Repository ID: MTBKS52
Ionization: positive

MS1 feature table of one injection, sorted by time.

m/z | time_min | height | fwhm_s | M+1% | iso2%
112.521 | 9.87 | 9.1e0 | 3 | - | -
102.032 | 9.87 | 5.1e0 | 6 | - | -
154.999 | 9.89 | 2.8e1 | 3 | - | -
102.096 | 9.89 | 1.4e1 | 8 | - | -
128.959 | 9.90 | 3.3e1 | 7 | - | -
165.991 | 9.90 | 9.1e0 | 6 | - | -
101.513 | 9.90 | 7.1e0 | 8 | - | -
158.003 | 9.91 | 1.3e1 | 6 | - | -
142.997 | 9.91 | 4.8e0 | 3 | - | -
167.993 | 9.92 | 4.1e0 | 3 | - | -
113.012 | 9.93 | 1.3e1 | 4 | - | -
415.219 | 9.94 | 1.8e1 | 9 | - | -
144.994 | 9.97 | 9.6e0 | 7 | - | -
242.907 | 9.97 | 5.1e0 | 4 | - | -
143.964 | 9.99 | 1.7e1 | 7 | - | -
111.521 | 9.99 | 1.6e1 | 5 | - | -
259.903 | 9.99 | 6.1e0 | 2 | - | -
130.969 | 10.00 | 3.7e1 | 10 | - | -
415.208 | 10.00 | 1.8e1 | 3 | - | -
184.992 | 10.00 | 1.6e1 | 6 | - | -
111.989 | 10.02 | 1.8e1 | 8 | - | -
113.021 | 10.02 | 1.1e1 | 6 | - | -
139.992 | 10.03 | 3.2e1 | 13 | - | -
114.968 | 10.05 | 7.1e0 | 9 | - | -
346.294 | 10.05 | 1.1e1 | 4 | - | -
182.984 | 10.06 | 3.2e1 | 3 | - | -
156.995 | 10.06 | 8.1e0 | 2 | - | -
144.984 | 10.06 | 7.1e0 | 5 | - | -
101.011 | 10.06 | 6.1e0 | 4 | - | -
169.984 | 10.07 | 7.1e0 | 5 | - | -
112.521 | 10.09 | 1.4e1 | 13 | - | -
303.891 | 10.09 | 7.1e0 | 5 | - | -
126.963 | 10.10 | 6.1e0 | 4 | - | -
165.991 | 10.11 | 5.1e0 | 4 | - | -
112.963 | 10.12 | 1.6e1 | 2 | - | -
142.995 | 10.12 | 4.9e0 | 3 | - | -
102.093 | 10.13 | 1.6e1 | 4 | - | -
182.987 | 10.14 | 2.9e1 | 8 | - | -
360.329 | 10.15 | 1.0e1 | 6 | - | -
158.011 | 10.16 | 9.1e0 | 5 | - | -
130.969 | 10.16 | 3.0e1 | 5 | - | -
115.967 | 10.16 | 2.5e1 | 10 | - | -
140.994 | 10.16 | 9.9e0 | 5 | - | -
113.015 | 10.17 | 1.3e1 | 4 | - | -
159.970 | 10.17 | 1.0e1 | 6 | - | -
730.287 | 10.18 | 2.1e1 | 3 | - | -
275.891 | 10.18 | 5.6e0 | 4 | - | -
143.964 | 10.19 | 1.7e1 | 12 | - | -
366.159 | 10.20 | 1.0e1 | 4 | - | -
128.952 | 10.21 | 2.7e1 | 9 | - | -
497.305 | 10.21 | 2.4e1 | 8 | - | -
446.256 | 10.21 | 6.1e0 | 4 | - | -
699.355 | 10.21 | 1.5e1 | 8 | - | -
101.514 | 10.21 | 5.1e0 | 3 | - | -
111.526 | 10.22 | 2.3e1 | 4 | - | -
367.148 | 10.22 | 2.0e1 | 8 | - | -
701.317 | 10.22 | 4.1e0 | 3 | - | -
659.360 | 10.24 | 2.2e1 | 4 | - | -
111.521 | 10.24 | 2.0e1 | 15 | - | -
303.904 | 10.24 | 6.1e0 | 3 | - | -
101.011 | 10.24 | 5.1e0 | 9 | - | -
149.958 | 10.24 | 5.1e0 | 5 | - | -
460.260 | 10.25 | 1.2e1 | 3 | - | -
112.963 | 10.25 | 1.0e1 | 4 | - | -
415.229 | 10.25 | 8.1e0 | 2 | - | -
144.991 | 10.25 | 7.1e0 | 4 | - | -
201.014 | 10.26 | 1.9e1 | 6 | - | -
142.994 | 10.26 | 1.1e1 | 5 | - | -
694.413 | 10.27 | 1.9e1 | 5 | - | -
145.961 | 10.27 | 1.3e1 | 5 | - | -
158.008 | 10.27 | 1.1e1 | 8 | - | -
101.066 | 10.27 | 6.4e0 | 4 | - | -
169.984 | 10.28 | 9.1e0 | 3 | - | -
261.226 | 10.28 | 8.1e0 | 4 | - | -
101.073 | 10.28 | 7.1e0 | 4 | - | -
102.095 | 10.29 | 1.5e1 | 15 | - | -
110.523 | 10.29 | 6.1e0 | 3 | - | -
139.025 | 10.29 | 5.9e0 | 4 | - | -
128.957 | 10.30 | 3.1e1 | 22 | - | -
115.967 | 10.30 | 2.5e1 | 10 | - | -
159.971 | 10.32 | 1.3e1 | 4 | - | -
135.112 | 10.32 | 5.1e0 | 5 | - | -
476.281 | 10.34 | 3.0e1 | 8 | - | -
130.970 | 10.34 | 2.7e1 | 14 | - | -
185.991 | 10.34 | 8.1e0 | 6 | - | -
452.245 | 10.34 | 5.0e0 | 5 | - | -
100.511 | 10.35 | 2.4e1 | 15 | - | -
113.019 | 10.35 | 1.4e1 | 4 | - | -
109.021 | 10.37 | 5.1e0 | 4 | - | -
659.378 | 10.38 | 1.1e1 | 6 | - | -
138.971 | 10.38 | 6.1e0 | 4 | - | -
128.953 | 10.39 | 3.5e1 | 5 | - | -
477.284 | 10.39 | 1.0e1 | 5 | - | -
153.125 | 10.39 | 4.1e0 | 3 | - | -
100.015 | 10.42 | 9.1e0 | 2 | - | -
476.289 | 10.43 | 2.8e1 | 5 | - | -
112.961 | 10.43 | 1.1e1 | 7 | - | -
101.073 | 10.43 | 1.1e1 | 2 | - | -
140.993 | 10.43 | 9.0e0 | 4 | - | -
732.292 | 10.43 | 1.1e1 | 2 | - | -
243.210 | 10.43 | 8.1e0 | 7 | - | -
102.132 | 10.43 | 5.6e0 | 7 | - | -
158.003 | 10.44 | 1.2e1 | 5 | - | -
696.404 | 10.44 | 8.1e0 | 7 | - | -
261.227 | 10.45 | 2.3e1 | 6 | - | -
285.118 | 10.45 | 4.1e0 | 6 | - | -
172.980 | 10.45 | 4.1e0 | 4 | - | -
659.361 | 10.47 | 1.7e1 | 4 | - | -
516.321 | 10.47 | 5.1e0 | 6 | - | -
101.509 | 10.47 | 4.1e0 | 5 | - | -
595.269 | 10.49 | 7.1e0 | 2 | - | -
730.298 | 10.49 | 4.5e1 | 5 | - | -
154.998 | 10.49 | 2.7e1 | 4 | - | -
367.147 | 10.49 | 2.2e1 | 6 | - | -
695.413 | 10.49 | 2.2e1 | 8 | - | -
515.321 | 10.50 | 1.4e1 | 4 | - | -
111.988 | 10.51 | 1.3e1 | 5 | - | -
143.966 | 10.53 | 1.6e1 | 6 | - | -
101.075 | 10.53 | 9.1e0 | 3 | - | -
128.954 | 10.54 | 2.5e1 | 5 | - | -
731.271 | 10.54 | 1.5e1 | 5 | - | -
101.508 | 10.54 | 6.1e0 | 2 | - | -
521.250 | 10.56 | 6.1e0 | 4 | - | -
139.988 | 10.57 | 2.3e1 | 5 | - | -
158.003 | 10.57 | 1.0e1 | 3 | - | -
112.518 | 10.57 | 8.1e0 | 5 | - | -
241.885 | 10.58 | 1.6e1 | 6 | - | -
100.016 | 10.58 | 8.1e0 | 4 | - | -
111.984 | 10.59 | 1.4e1 | 5 | - | -
143.962 | 10.59 | 1.3e1 | 4 | - | -
102.036 | 10.59 | 6.1e0 | 5 | - | -
137.991 | 10.60 | 6.1e0 | 3 | - | -
155.003 | 10.60 | 1.7e1 | 4 | - | -
391.316 | 10.60 | 6.1e0 | 4 | - | -
153.990 | 10.60 | 5.1e0 | 6 | - | -
102.095 | 10.62 | 1.4e1 | 9 | - | -
102.033 | 10.63 | 7.1e0 | 3 | - | -
492.272 | 10.64 | 1.9e1 | 8 | - | -
158.008 | 10.64 | 1.1e1 | 4 | - | -
130.012 | 10.65 | 8.1e0 | 4 | - | -
158.003 | 10.66 | 8.1e0 | 4 | - | -
128.954 | 10.67 | 2.7e1 | 7 | - | -
130.971 | 10.67 | 2.6e1 | 6 | - | -
452.244 | 10.67 | 1.3e1 | 7 | - | -
699.351 | 10.68 | 2.7e1 | 5 | - | -
113.018 | 10.69 | 2.3e1 | 4 | - | -
102.096 | 10.69 | 1.4e1 | 5 | - | -
139.991 | 10.70 | 2.9e1 | 6 | - | -
100.011 | 10.70 | 8.1e0 | 5 | - | -
477.292 | 10.71 | 1.5e1 | 4 | - | -
114.968 | 10.71 | 9.1e0 | 3 | - | -
138.986 | 10.71 | 8.1e0 | 7 | - | -
153.987 | 10.71 | 7.5e0 | 3 | - | -
694.409 | 10.73 | 3.2e1 | 10 | - | -
368.146 | 10.73 | 7.1e0 | 6 | - | -
111.523 | 10.74 | 2.3e1 | 11 | - | -
110.521 | 10.74 | 5.1e0 | 9 | - | -
243.894 | 10.74 | 5.1e0 | 4 | - | -
102.039 | 10.74 | 4.1e0 | 7 | - | -
155.001 | 10.75 | 3.0e1 | 5 | - | -
112.966 | 10.75 | 8.6e0 | 4 | - | -
130.006 | 10.75 | 6.1e0 | 5 | - | -
171.994 | 10.75 | 5.1e0 | 4 | - | -
730.295 | 10.76 | 2.2e1 | 11 | - | -
700.354 | 10.77 | 1.3e1 | 3 | - | -
117.961 | 10.77 | 9.1e0 | 5 | - | -
185.985 | 10.77 | 6.4e0 | 5 | - | -
159.977 | 10.78 | 1.0e1 | 3 | - | -
115.969 | 10.79 | 2.1e1 | 7 | - | -
201.008 | 10.79 | 1.6e1 | 8 | - | -
101.074 | 10.79 | 1.3e1 | 5 | - | -
112.967 | 10.80 | 1.1e1 | 4 | - | -
101.512 | 10.80 | 6.1e0 | 9 | - | -
138.980 | 10.81 | 4.1e0 | 3 | - | -
158.008 | 10.82 | 9.1e0 | 4 | - | -
241.884 | 10.82 | 1.9e1 | 5 | - | -
286.615 | 10.82 | 4.1e0 | 5 | - | -
158.967 | 10.83 | 4.6e1 | 13 | - | -
241.890 | 10.84 | 2.1e1 | 5 | - | -
111.983 | 10.84 | 1.4e1 | 6 | - | -
155.972 | 10.84 | 6.1e0 | 4 | - | -
143.963 | 10.85 | 2.3e1 | 3 | - | -
595.283 | 10.85 | 5.1e0 | 3 | - | -
159.966 | 10.87 | 8.1e0 | 4 | - | -
169.982 | 10.87 | 1.0e1 | 3 | - | -
100.011 | 10.87 | 9.9e0 | 5 | - | -
110.021 | 10.88 | 3.4e1 | 50 | - | -
111.520 | 10.88 | 2.2e1 | 6 | - | -
130.009 | 10.88 | 6.1e0 | 10 | - | -
117.961 | 10.89 | 9.1e0 | 4 | - | -
125.967 | 10.89 | 5.1e0 | 5 | - | -
492.262 | 10.90 | 7.1e0 | 4 | - | -
101.502 | 10.93 | 5.1e0 | 4 | - | -
112.522 | 10.93 | 9.4e0 | 6 | - | -
506.255 | 10.93 | 7.1e0 | 3 | - | -
100.960 | 10.93 | 5.1e0 | 8 | - | -
113.020 | 10.94 | 1.5e1 | 8 | - | -
139.990 | 10.95 | 3.0e1 | 14 | - | -
182.990 | 10.95 | 2.2e1 | 4 | - | -
102.095 | 10.95 | 1.4e1 | 15 | - | -
102.035 | 10.95 | 6.1e0 | 4 | - | -
184.991 | 10.97 | 2.7e1 | 8 | - | -
169.985 | 10.98 | 1.0e1 | 6 | - | -
144.986 | 10.98 | 6.1e0 | 7 | - | -
487.249 | 10.99 | 2.6e1 | 7 | - | -
101.012 | 10.99 | 8.1e0 | 3 | - | -
112.519 | 11.01 | 1.6e1 | 12 | - | -
182.205 | 11.01 | 4.1e0 | 3 | - | -
102.015 | 11.01 | 4.1e0 | 2 | - | -
158.968 | 11.02 | 4.4e1 | 8 | - | -
558.167 | 11.03 | 1.1e1 | 5 | - | -
159.975 | 11.03 | 6.6e0 | 4 | - | -
130.013 | 11.04 | 6.1e0 | 2 | - | -
505.255 | 11.04 | 3.1e1 | 8 | - | -
113.016 | 11.04 | 1.4e1 | 5 | - | -
128.957 | 11.05 | 2.4e1 | 15 | - | -
124.967 | 11.05 | 8.3e0 | 4 | - | -
101.511 | 11.05 | 7.1e0 | 4 | - | -
469.232 | 11.06 | 1.1e1 | 5 | - | -
110.526 | 11.06 | 6.1e0 | 7 | - | -
102.013 | 11.06 | 4.8e0 | 4 | - | -
243.884 | 11.07 | 7.1e0 | 5 | 29 | -
137.969 | 11.07 | 5.1e0 | 4 | - | -
186.959 | 11.08 | 2.5e1 | 4 | - | -
140.961 | 11.08 | 1.1e1 | 4 | - | -
184.989 | 11.09 | 2.2e1 | 5 | - | -
559.176 | 11.09 | 1.1e1 | 4 | - | -
115.970 | 11.12 | 1.8e1 | 12 | - | -
505.262 | 11.12 | 1.6e1 | 4 | - | -
201.015 | 11.12 | 1.3e1 | 3 | - | -
337.278 | 11.12 | 1.1e1 | 5 | - | -
277.221 | 11.14 | 4.2e1 | 3 | - | -
139.996 | 11.14 | 3.0e1 | 5 | - | -
128.959 | 11.15 | 2.1e1 | 5 | - | -
596.308 | 11.15 | 1.2e1 | 4 | - | -
140.959 | 11.15 | 7.2e0 | 3 | - | -
579.295 | 11.15 | 4.3e1 | 4 | - | -
154.999 | 11.15 | 2.4e1 | 5 | - | -
632.187 | 11.15 | 1.3e1 | 11 | - | -
506.261 | 11.16 | 9.1e0 | 3 | - | -
521.556 | 11.16 | 5.1e0 | 2 | - | -
633.201 | 11.18 | 1.7e1 | 4 | - | -
241.891 | 11.18 | 1.3e1 | 4 | - | -
163.984 | 11.20 | 5.1e0 | 5 | - | -
277.219 | 11.21 | 2.1e1 | 5 | - | -
140.999 | 11.21 | 1.7e1 | 10 | - | -
100.013 | 11.21 | 1.1e1 | 11 | - | -
229.064 | 11.22 | 4.1e0 | 4 | - | -
142.958 | 11.22 | 4.1e0 | 5 | - | -
537.303 | 11.23 | 6.1e0 | 5 | - | -
165.990 | 11.24 | 1.0e1 | 6 | - | -
619.262 | 11.24 | 6.1e0 | 5 | - | -
100.965 | 11.24 | 5.1e0 | 3 | - | -
112.978 | 11.24 | 4.1e0 | 4 | - | -
169.969 | 11.25 | 8.4e0 | 5 | - | -
452.245 | 11.25 | 5.1e0 | 4 | - | -
114.015 | 11.25 | 8.1e0 | 5 | - | -
110.021 | 11.26 | 2.8e1 | 8 | - | -
353.275 | 11.27 | 2.6e1 | 9 | - | -
143.963 | 11.27 | 1.7e1 | 3 | - | -
110.520 | 11.27 | 6.1e0 | 2 | - | -
505.261 | 11.28 | 4.2e1 | 6 | - | -
101.072 | 11.28 | 1.2e1 | 7 | - | -
115.968 | 11.29 | 2.3e1 | 6 | - | -
117.961 | 11.29 | 1.0e1 | 7 | - | -
102.129 | 11.29 | 6.5e0 | 10 | - | -
139.993 | 11.30 | 2.6e1 | 5 | - | -
138.983 | 11.30 | 6.4e0 | 7 | - | -
113.018 | 11.31 | 2.1e1 | 3 | - | -
184.989 | 11.31 | 1.8e1 | 3 | - | -
304.979 | 11.31 | 6.2e0 | 4 | - | -
1065.451 | 11.31 | 5.1e0 | 3 | - | -
1012.492 | 11.31 | 4.1e0 | 4 | - | -
560.181 | 11.33 | 1.1e1 | 6 | - | -
982.492 | 11.33 | 4.1e0 | 5 | - | -
112.520 | 11.34 | 1.9e1 | 7 | - | -
561.172 | 11.34 | 1.9e1 | 4 | - | -
337.276 | 11.34 | 1.5e1 | 5 | - | -
259.208 | 11.35 | 1.8e1 | 5 | - | -
130.969 | 11.37 | 1.6e1 | 7 | - | -
634.204 | 11.39 | 1.3e1 | 4 | - | -
453.244 | 11.39 | 9.1e0 | 5 | - | -
412.217 | 11.41 | 1.1e1 | 4 | - | -
142.961 | 11.41 | 8.1e0 | 3 | - | -
443.186 | 11.41 | 5.1e0 | 3 | - | -
165.992 | 11.42 | 1.3e1 | 5 | - | -
596.309 | 11.42 | 9.3e0 | 5 | - | -
580.291 | 11.44 | 2.4e1 | 7 | - | -
561.182 | 11.44 | 1.1e1 | 3 | - | -
101.013 | 11.44 | 5.1e0 | 5 | - | -
110.021 | 11.45 | 3.3e1 | 26 | - | -
142.995 | 11.45 | 7.1e0 | 8 | - | -
145.958 | 11.46 | 1.2e1 | 5 | - | -
336.277 | 11.47 | 2.0e1 | 6 | - | -
532.350 | 11.47 | 1.4e1 | 8 | - | -
532.361 | 11.47 | 1.9e1 | 10 | - | -
139.991 | 11.48 | 3.5e1 | 17 | - | -
569.245 | 11.48 | 8.1e0 | 8 | - | -
259.214 | 11.49 | 1.3e1 | 4 | - | -
619.270 | 11.49 | 1.2e1 | 5 | - | -
568.220 | 11.49 | 1.1e1 | 5 | - | -
184.993 | 11.51 | 2.7e1 | 3 | - | -
143.963 | 11.51 | 2.3e1 | 12 | - | -
117.960 | 11.52 | 1.2e1 | 4 | - | -
186.966 | 11.53 | 2.7e1 | 5 | - | -
537.319 | 11.53 | 2.7e1 | 5 | - | -
488.248 | 11.53 | 2.3e1 | 4 | - | -
471.160 | 11.53 | 7.1e0 | 4 | - | -
337.281 | 11.55 | 2.9e1 | 6 | - | -
261.225 | 11.55 | 1.9e1 | 9 | - | -
112.964 | 11.55 | 7.1e0 | 10 | - | -
506.284 | 11.55 | 7.1e0 | 5 | - | -
149.028 | 11.56 | 5.5e0 | 4 | - | -
102.094 | 11.57 | 1.2e1 | 14 | - | -
338.280 | 11.57 | 6.1e0 | 4 | - | -
100.015 | 11.58 | 9.9e0 | 4 | - | -
145.960 | 11.58 | 1.3e1 | 5 | - | -
113.022 | 11.58 | 1.1e1 | 5 | - | -
559.165 | 11.58 | 9.1e0 | 9 | - | -
169.975 | 11.58 | 7.4e0 | 7 | - | -
258.900 | 11.58 | 7.1e0 | 4 | - | -
143.964 | 11.59 | 1.7e1 | 3 | - | -
302.968 | 11.59 | 8.1e0 | 4 | - | -
529.259 | 11.59 | 7.1e0 | 4 | - | -
158.967 | 11.60 | 4.1e1 | 7 | - | -
101.508 | 11.60 | 7.2e0 | 11 | - | -
533.349 | 11.60 | 6.1e0 | 4 | - | -
184.989 | 11.61 | 2.7e1 | 9 | - | -
229.051 | 11.61 | 5.1e0 | 4 | - | -
479.296 | 11.62 | 3.3e1 | 5 | - | -
527.256 | 11.63 | 1.4e1 | 9 | - | -
280.235 | 11.63 | 5.1e0 | 5 | - | -
138.975 | 11.63 | 4.1e0 | 4 | - | -
537.310 | 11.64 | 1.4e1 | 3 | - | -
537.300 | 11.64 | 1.9e1 | 5 | - | -
241.896 | 11.64 | 1.3e1 | 5 | - | -
354.270 | 11.64 | 1.1e1 | 3 | - | -
159.978 | 11.64 | 5.1e0 | 5 | - | -
112.969 | 11.65 | 8.1e0 | 4 | - | -
470.135 | 11.65 | 5.1e0 | 3 | - | -
353.278 | 11.67 | 4.2e1 | 9 | - | -
115.967 | 11.67 | 2.0e1 | 5 | - | -
158.002 | 11.67 | 7.1e0 | 3 | - | -
454.303 | 11.68 | 9.1e0 | 4 | - | -
112.521 | 11.69 | 1.6e1 | 12 | - | -
523.295 | 11.69 | 1.4e1 | 9 | - | -
124.954 | 11.69 | 5.1e0 | 5 | - | -
153.992 | 11.69 | 7.1e0 | 3 | - | -
140.997 | 11.70 | 2.0e1 | 4 | - | -
100.015 | 11.70 | 1.4e1 | 6 | - | -
142.994 | 11.70 | 8.1e0 | 6 | - | -
184.993 | 11.71 | 2.6e1 | 5 | - | -
101.011 | 11.71 | 8.1e0 | 3 | - | -
178.999 | 11.71 | 5.1e0 | 7 | - | -
353.273 | 11.72 | 4.3e1 | 6 | - | -
100.511 | 11.72 | 3.6e1 | 82 | - | -
489.277 | 11.72 | 2.9e1 | 4 | - | -
112.518 | 11.72 | 1.7e1 | 10 | - | -
159.968 | 11.72 | 5.6e0 | 6 | - | -
111.520 | 11.73 | 2.1e1 | 3 | - | -
241.893 | 11.73 | 1.2e1 | 4 | - | -
243.883 | 11.73 | 9.1e0 | 4 | - | -
114.971 | 11.73 | 5.1e0 | 4 | - | -
101.074 | 11.74 | 1.3e1 | 13 | - | -
158.964 | 11.75 | 3.8e1 | 4 | - | -
522.288 | 11.75 | 3.0e1 | 4 | - | -
111.524 | 11.75 | 2.8e1 | 5 | - | -
158.012 | 11.75 | 8.5e0 | 3 | - | -
110.520 | 11.75 | 5.1e0 | 5 | - | -
113.018 | 11.76 | 2.1e1 | 10 | 15 | -
261.239 | 11.76 | 8.6e0 | 4 | - | -
139.991 | 11.77 | 3.7e1 | 13 | - | -
111.985 | 11.77 | 8.7e0 | 5 | - | -
335.266 | 11.78 | 3.9e1 | 7 | - | -
110.020 | 11.78 | 3.1e1 | 13 | - | -
337.279 | 11.79 | 2.1e1 | 4 | - | -
113.022 | 11.79 | 1.4e1 | 5 | - | -
137.970 | 11.80 | 9.1e0 | 6 | - | -
145.960 | 11.80 | 1.5e1 | 11 | - | -
130.967 | 11.80 | 1.2e1 | 5 | - | -
158.967 | 11.81 | 3.4e1 | 12 | - | -
243.896 | 11.81 | 1.5e1 | 5 | - | -
117.964 | 11.81 | 9.1e0 | 2 | - | -
507.271 | 11.82 | 1.6e1 | 5 | - | -
101.512 | 11.82 | 6.1e0 | 10 | - | -
507.284 | 11.83 | 1.6e1 | 4 | - | -
597.313 | 11.85 | 6.1e0 | 3 | - | -
143.965 | 11.86 | 3.7e1 | 20 | - | -
279.236 | 11.86 | 1.4e1 | 6 | - | -
142.987 | 11.86 | 1.3e1 | 8 | - | -
102.129 | 11.86 | 7.5e0 | 7 | - | -
107.071 | 11.86 | 6.1e0 | 4 | - | -
560.216 | 11.86 | 5.1e0 | 6 | - | -
433.240 | 11.87 | 1.2e1 | 3 | - | -
616.469 | 11.88 | 8.7e0 | 4 | - | -
126.963 | 11.88 | 5.1e0 | 2 | - | -
522.291 | 11.89 | 2.3e1 | 5 | - | -
223.990 | 11.89 | 9.1e0 | 3 | - | -
166.991 | 11.89 | 6.1e0 | 4 | - | -
151.984 | 11.89 | 4.1e0 | 4 | - | -
